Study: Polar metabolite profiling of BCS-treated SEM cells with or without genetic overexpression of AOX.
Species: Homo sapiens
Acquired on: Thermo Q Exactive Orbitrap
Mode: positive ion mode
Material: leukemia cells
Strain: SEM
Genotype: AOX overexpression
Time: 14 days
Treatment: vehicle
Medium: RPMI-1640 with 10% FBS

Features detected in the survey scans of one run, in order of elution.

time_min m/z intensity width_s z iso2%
8.34 707.068 3.3e5 12 - -
8.34 181.037 3.2e5 13 - -
8.34 230.005 3.1e5 22 - -
8.34 236.013 3.0e5 18 - -
8.34 503.049 2.8e5 10 - -
8.34 395.044 2.7e5 13 - -
8.34 721.048 2.5e5 12 - -
8.34 240.071 2.4e5 10 - -
8.34 160.024 2.2e5 18 - -
8.34 660.059 2.2e5 9 - -
8.34 245.065 2.1e5 13 - -
8.34 194.084 2.1e5 22 - -
8.34 495.060 2.1e5 10 - -
8.34 193.047 1.9e5 12 - -
8.34 168.011 1.8e5 13 - -
8.34 207.061 1.7e5 15 - -
8.34 79.228 1.6e5 12 - -
8.34 167.033 1.5e5 22 - -
8.34 289.040 1.5e5 13 - -
8.34 79.007 1.4e5 12 - -
8.34 85.028 1.3e5 13 - -
8.34 201.050 1.3e5 7 - -
8.34 172.024 1.2e5 9 - -
8.34 261.060 1.2e5 10 - -
8.34 662.055 1.2e5 12 - -
8.34 656.064 1.1e5 10 - -
8.34 289.054 1.1e5 12 - -
8.34 142.049 1.1e5 13 - -
8.34 197.044 1.1e5 15 - -
8.34 305.058 1.1e5 16 - -
8.34 383.090 1.1e5 15 - -
8.34 329.046 1.1e5 12 - -
8.34 384.148 1.0e5 10 - -
8.34 230.045 1.0e5 12 - -
8.34 119.034 9.6e4 12 - -
8.34 295.189 9.2e4 9 - -
8.34 264.078 9.1e4 15 - -
8.34 280.161 8.6e4 12 - -
8.34 88.063 8.5e4 10 - -
8.34 185.044 8.2e4 18 - -
8.34 314.033 8.1e4 12 - -
8.34 315.079 8.0e4 10 - -
8.34 139.075 7.9e4 11 - -
8.34 137.071 6.9e4 24 - -
8.34 276.195 6.5e4 29 - -
8.34 126.018 6.4e4 12 - -
8.34 78.785 5.9e4 6 - -
8.34 228.122 5.5e4 23 - -
8.37 250.091 6.0e5 26 1 -
8.37 501.052 5.7e5 10 - -
8.37 111.007 5.5e5 10 - -
8.37 128.034 5.0e5 10 - -
8.37 147.028 4.6e5 6 - -
8.37 287.042 4.5e5 13 - -
8.37 233.026 4.5e5 10 - -
8.37 129.018 3.7e5 9 - -
8.37 215.066 3.4e5 10 - -
8.37 176.055 3.2e5 9 - -
8.37 250.987 2.7e5 68 - -
8.37 164.055 2.6e5 18 - -
8.37 241.059 2.4e5 16 - -
8.37 158.044 2.4e5 9 - -
8.37 235.091 2.4e5 9 - -
8.37 344.039 2.0e5 13 - -
8.37 140.034 1.8e5 9 - -
8.37 554.051 1.5e5 10 - -
8.37 319.062 1.5e5 26 - -
8.37 605.059 1.4e5 9 - -
8.37 359.011 1.4e5 9 - -
8.37 118.013 1.3e5 6 - -
8.37 206.066 1.3e5 13 - -
8.37 202.071 1.2e5 15 - -
8.37 607.056 1.1e5 9 - -
8.37 132.029 1.1e5 9 - -
8.37 200.037 1.1e5 21 - -
8.37 452.042 1.1e5 9 - -
8.37 266.087 1.1e5 26 - -
8.37 87.091 1.1e5 72 - -
8.37 268.102 1.0e5 23 - -
8.37 100.039 9.8e4 12 - -
8.37 401.101 9.4e4 12 - -
8.37 273.069 9.2e4 9 - -
8.37 397.041 9.2e4 13 - -
8.37 327.077 8.9e4 18 - -
8.37 219.061 8.6e4 9 - -
8.37 550.061 8.0e4 10 - -
8.37 154.086 7.3e4 35 - -
8.37 115.039 7.3e4 9 - -
8.37 269.210 7.2e4 77 - -
8.37 344.204 6.1e4 12 - -
8.39 233.076 5.1e5 38 - -
8.39 90.055 2.7e5 13 - -
8.39 134.081 2.6e5 12 - -
8.39 276.070 1.7e5 22 - -
8.39 189.050 1.7e5 13 - -
8.39 130.061 1.7e5 13 - -
8.39 159.185 1.7e5 148 - -
8.39 194.102 1.6e5 36 - -
8.39 118.050 1.5e5 20 - -
8.39 189.984 1.4e5 12 - -
8.39 414.043 1.4e5 8 - -
8.39 295.112 1.4e5 38 - -
8.39 162.076 1.3e5 36 - -
8.39 304.065 1.3e5 12 - -
8.39 111.055 1.1e5 118 - -
8.39 322.075 1.1e5 15 - -
8.39 144.065 9.8e4 110 - -
8.39 220.081 9.5e4 24 - -
8.39 243.054 8.5e4 20 - -
8.39 303.067 8.3e4 6 - -
8.39 175.071 7.7e4 17 - -
8.39 301.051 7.7e4 24 - -
8.39 159.076 7.6e4 21 - -
8.39 143.045 6.8e4 22 - -
8.39 760.575 5.8e4 8 - -
8.42 319.075 5.2e5 9 1 -
8.42 166.071 4.9e5 18 - -
8.42 409.074 4.0e5 9 - -
8.42 293.097 3.5e5 15 - -
8.42 246.000 2.9e5 32 - -
8.42 148.096 2.3e5 12 - -
8.42 259.091 2.2e5 15 - -
8.42 192.086 2.1e5 12 - -
8.42 415.026 2.1e5 12 - -
8.42 321.091 1.6e5 10 - -
8.42 263.086 1.5e5 6 - -
8.42 265.102 1.5e5 8 - -
8.42 146.081 1.5e5 18 - -
8.42 122.084 1.3e5 9 - -
8.42 301.076 1.2e5 18 - -
8.42 437.008 1.2e5 6 - -
8.42 432.053 1.1e5 38 - -
8.42 216.086 8.9e4 21 - -
8.42 291.068 8.9e4 14 - -
8.42 262.091 8.0e4 10 - -
8.42 236.149 7.9e4 15 - -
8.42 445.975 7.0e4 21 - -
8.44 258.109 3.9e5 14 - -
8.44 277.101 2.1e5 20 - -
8.44 405.060 7.4e4 6 - -
8.44 361.206 5.9e4 8 - -
8.47 302.097 1.9e5 14 - -
8.50 666.127 2.1e5 12 1 -
8.52 314.083 2.3e5 11 - -
8.52 322.105 1.2e5 12 - -
8.52 89.071 4.8e4 21 - -
8.52 275.134 4.2e4 11 - -
8.55 247.139 2.3e5 14 - -
8.55 123.988 1.9e5 15 - -
8.55 164.066 1.2e5 29 - -
8.55 581.990 7.9e4 12 - -
8.55 168.123 7.1e4 38 - -
8.55 139.018 5.5e4 12 - -
8.55 143.995 5.4e4 14 - -
8.55 431.381 4.4e4 17 - -
8.55 330.057 4.3e4 6 - -
8.57 219.097 3.5e5 14 - -
8.57 185.962 1.3e5 14 - -
8.57 563.107 4.6e4 8 - -
8.57 252.143 3.9e4 17 - -
8.60 191.102 1.4e5 12 - -
8.60 205.118 1.3e5 12 - -
8.60 565.995 6.0e4 11 - -
8.60 346.122 5.4e4 8 - -
8.60 336.014 4.7e4 11 - -
8.60 307.025 4.0e4 15 - -
8.62 311.107 2.0e5 12 - -
8.62 332.093 1.9e5 14 - -
8.62 274.091 1.6e5 21 - -
8.62 327.101 1.2e5 11 - -
8.62 225.048 1.2e5 9 - -
8.62 187.107 1.1e5 12 - -
8.62 120.061 7.4e4 9 - -
8.62 167.045 5.6e4 9 - -
8.62 261.242 4.6e4 17 - -
8.62 293.084 4.4e4 8 - -
8.62 279.092 4.1e4 18 - -
8.62 294.226 4.0e4 17 - -
8.62 142.122 3.9e4 24 - -
8.62 356.277 3.8e4 12 - -
8.65 292.101 1.2e5 17 - -
8.65 120.061 8.0e4 6 - -
8.65 316.117 6.8e4 9 - -
8.65 174.997 6.6e4 29 - -
8.65 332.112 6.2e4 8 - -
8.65 152.128 5.8e4 29 - -
8.65 279.178 4.7e4 24 - -
8.65 328.009 3.9e4 9 - -
8.67 88.112 2.2e5 17 - -
8.67 124.072 2.1e5 11 - -
8.67 196.063 1.9e5 12 - -
8.67 582.985 1.2e5 18 - -
8.67 255.008 9.3e4 26 - -
8.67 367.091 8.9e4 30 - -
8.67 401.211 8.8e4 20 - -
8.67 120.070 6.7e4 8 - -
8.67 581.006 5.5e4 12 - -
8.67 179.037 5.5e4 7 - -
8.67 290.268 5.4e4 29 - -
8.67 159.149 5.1e4 26 - -
